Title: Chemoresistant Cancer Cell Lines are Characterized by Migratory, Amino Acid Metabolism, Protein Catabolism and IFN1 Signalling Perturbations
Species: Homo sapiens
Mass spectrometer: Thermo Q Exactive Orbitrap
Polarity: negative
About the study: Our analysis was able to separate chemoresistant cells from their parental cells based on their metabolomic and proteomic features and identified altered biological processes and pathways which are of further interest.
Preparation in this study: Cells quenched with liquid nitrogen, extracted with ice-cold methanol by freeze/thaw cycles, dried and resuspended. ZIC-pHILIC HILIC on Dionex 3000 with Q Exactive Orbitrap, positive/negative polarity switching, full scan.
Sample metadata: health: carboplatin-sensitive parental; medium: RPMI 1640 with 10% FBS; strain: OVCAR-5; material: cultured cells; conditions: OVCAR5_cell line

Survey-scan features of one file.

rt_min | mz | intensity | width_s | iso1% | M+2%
11.11 | 361.014 | 2.5e5 | 13 | - | -
11.11 | 145.028 | 2.3e5 | 6 | - | -
11.12 | 247.939 | 9.6e5 | 27 | - | -
11.14 | 585.203 | 9.2e5 | 37 | - | -
11.14 | 119.035 | 7.2e5 | 19 | - | -
11.14 | 227.976 | 6.2e5 | 16 | - | -
11.15 | 587.200 | 1.2e6 | 38 | 29 | 44
11.15 | 154.057 | 7.5e5 | 12 | - | -
11.15 | 563.560 | 3.9e5 | 23 | - | -
11.15 | 382.701 | 2.5e5 | 19 | - | -
11.17 | 401.663 | 2.1e6 | 35 | - | -
11.17 | 399.665 | 8.2e5 | 18 | - | -
11.17 | 470.631 | 7.6e5 | 28 | - | -
11.17 | 145.034 | 4.6e5 | 5 | - | -
11.17 | 478.623 | 4.0e5 | 32 | - | -
11.17 | 294.799 | 2.7e5 | 5 | - | -
11.18 | 405.659 | 1.1e6 | 29 | - | -
11.18 | 492.593 | 4.9e5 | 22 | - | -
11.18 | 494.591 | 4.2e5 | 15 | - | -
11.18 | 561.562 | 3.3e5 | 16 | - | -
11.20 | 490.596 | 4.4e5 | 23 | - | -
11.20 | 586.206 | 2.8e5 | 45 | - | -
11.20 | 205.858 | 2.4e5 | 7 | - | -
11.21 | 203.867 | 2.9e5 | 10 | - | -
11.21 | 139.007 | 2.4e5 | 22 | - | -
11.24 | 175.061 | 3.8e5 | 52 | - | -
11.24 | 155.046 | 2.5e5 | 15 | - | -
11.26 | 376.117 | 2.5e5 | 13 | - | -
11.27 | 283.801 | 1.5e6 | 4 | - | -
11.27 | 565.558 | 3.4e5 | 23 | - | -
11.27 | 172.957 | 3.2e5 | 6 | - | -
11.29 | 144.975 | 4.7e5 | 45 | - | -
11.29 | 394.661 | 2.5e5 | 23 | - | -
11.29 | 98.967 | 2.5e5 | 17 | - | -
11.30 | 189.040 | 2.3e6 | 14 | - | -
11.30 | 232.064 | 1.1e6 | 45 | - | -
11.30 | 176.002 | 1.0e6 | 15 | - | -
11.30 | 176.868 | 2.3e5 | 13 | - | -
11.32 | 286.939 | 5.6e5 | 13 | - | -
11.32 | 204.086 | 4.5e5 | 19 | - | -
